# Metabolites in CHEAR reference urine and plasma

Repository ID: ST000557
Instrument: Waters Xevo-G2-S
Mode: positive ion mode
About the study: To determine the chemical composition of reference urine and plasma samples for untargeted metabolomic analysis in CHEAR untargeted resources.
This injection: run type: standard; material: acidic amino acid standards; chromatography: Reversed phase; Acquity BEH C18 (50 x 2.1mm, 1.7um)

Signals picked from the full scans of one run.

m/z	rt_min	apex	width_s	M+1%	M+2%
1111.672	9.39	1.3e2	7	-	-
539.241	9.39	6.0e1	5	-	-
115.053	9.40	2.2e2	10	-	-
580.229	9.40	1.8e2	8	-	-
1165.469	9.40	9.9e1	7	-	-
81.516	9.40	9.2e1	6	-	-
1113.424	9.40	8.6e1	12	-	-
578.204	9.42	6.3e2	4	-	-
556.096	9.42	2.6e2	14	-	-
269.970	9.42	2.0e2	15	-	-
279.068	9.42	1.8e2	10	-	-
255.015	9.44	1.4e3	12	-	-
1113.556	9.46	9.0e2	8	-	-
557.137	9.46	2.8e2	8	-	-
600.206	9.46	1.6e2	7	-	-
426.186	9.46	1.5e2	5	-	-
556.036	9.46	1.3e2	9	-	-
600.272	9.46	1.2e2	14	-	-
1115.567	9.46	1.1e2	11	-	-
580.292	9.46	6.4e1	9	-	-
1150.514	9.47	1.7e2	8	-	-
1112.699	9.47	8.4e1	11	-	-
1113.581	9.49	1.4e3	23	-	-
297.625	9.49	1.2e3	21	-	-
556.171	9.49	9.4e2	9	-	-
297.605	9.49	7.2e2	17	-	-
1133.547	9.49	5.9e2	8	-	-
575.245	9.49	5.8e2	5	-	-
556.111	9.49	2.8e2	8	-	-
576.257	9.49	2.6e2	15	-	-
1111.354	9.49	1.5e2	5	61	-
627.326	9.49	1.3e2	7	-	-
580.280	9.49	1.3e2	7	-	-
557.075	9.49	1.1e2	12	-	-
257.016	9.51	4.0e2	14	-	-
601.249	9.51	1.6e2	11	-	-
558.304	9.54	1.1e3	5	-	-
1133.496	9.54	4.5e2	10	-	-
579.211	9.54	2.7e2	8	-	-
559.263	9.54	2.3e2	6	-	-
269.943	9.54	1.3e2	14	-	-
556.995	9.54	1.2e2	7	-	-
1156.490	9.54	9.5e1	9	-	-
1112.463	9.56	5.2e2	7	-	-
557.194	9.56	4.3e2	7	-	-
600.263	9.56	4.2e2	5	-	-
1135.521	9.56	3.8e2	4	-	-
1178.501	9.56	3.0e2	5	-	-
79.018	9.56	2.1e2	12	-	-
556.370	9.56	1.2e2	6	-	-
157.085	9.56	1.2e2	13	-	-
853.881	9.56	1.2e2	6	-	-
271.956	9.56	9.2e1	11	-	-
1175.481	9.56	7.4e1	16	-	-
557.213	9.58	1.0e3	11	-	-
580.252	9.58	3.5e2	5	-	-
538.277	9.58	2.4e2	7	-	-
120.083	9.58	1.8e2	6	-	-
582.722	9.58	9.9e1	12	-	-
172.116	9.60	3.1e2	6	-	-
298.125	9.60	3.1e2	10	-	-
335.134	9.60	1.0e2	14	-	-
91.056	9.60	9.7e1	10	-	-
278.106	9.60	8.6e1	11	-	-
1177.465	9.61	2.9e2	14	-	-
556.069	9.61	1.8e2	5	-	-
199.176	9.61	1.6e2	7	-	-
595.223	9.61	1.3e2	8	-	-
1165.465	9.61	9.3e1	14	-	-
556.343	9.63	4.9e2	13	-	-
1133.596	9.63	2.6e2	5	107	-
425.188	9.63	2.2e2	6	-	-
1178.529	9.63	1.6e2	14	-	-
1156.539	9.63	1.5e2	13	-	-
257.000	9.65	2.3e2	8	-	-
97.992	9.65	1.8e2	8	-	-
556.435	9.65	1.7e2	13	-	-
409.210	9.65	1.5e2	12	-	-
271.970	9.65	1.1e2	8	-	-
556.179	9.67	1.1e3	6	-	-
578.207	9.67	1.0e3	9	-	-
575.240	9.67	8.3e2	12	-	-
575.755	9.67	6.3e2	18	-	-
269.994	9.67	5.6e2	11	-	-
397.185	9.67	5.2e2	8	-	-
580.268	9.67	5.0e2	6	-	-
271.015	9.67	4.7e2	9	-	-
1114.562	9.67	4.5e2	9	-	-
556.117	9.67	4.1e2	8	-	-
538.268	9.67	3.5e2	22	-	-
1177.498	9.67	2.3e2	13	-	-
1164.455	9.67	2.1e2	11	-	-
273.015	9.67	1.8e2	9	-	-
595.239	9.67	1.6e2	11	-	-
149.017	9.67	1.4e2	9	-	-
539.258	9.67	1.2e2	18	-	-
279.095	9.68	1.0e3	10	-	-
1111.415	9.68	3.8e2	9	62	-
154.065	9.68	3.3e2	11	-	-
481.144	9.68	5.9e1	7	-	-
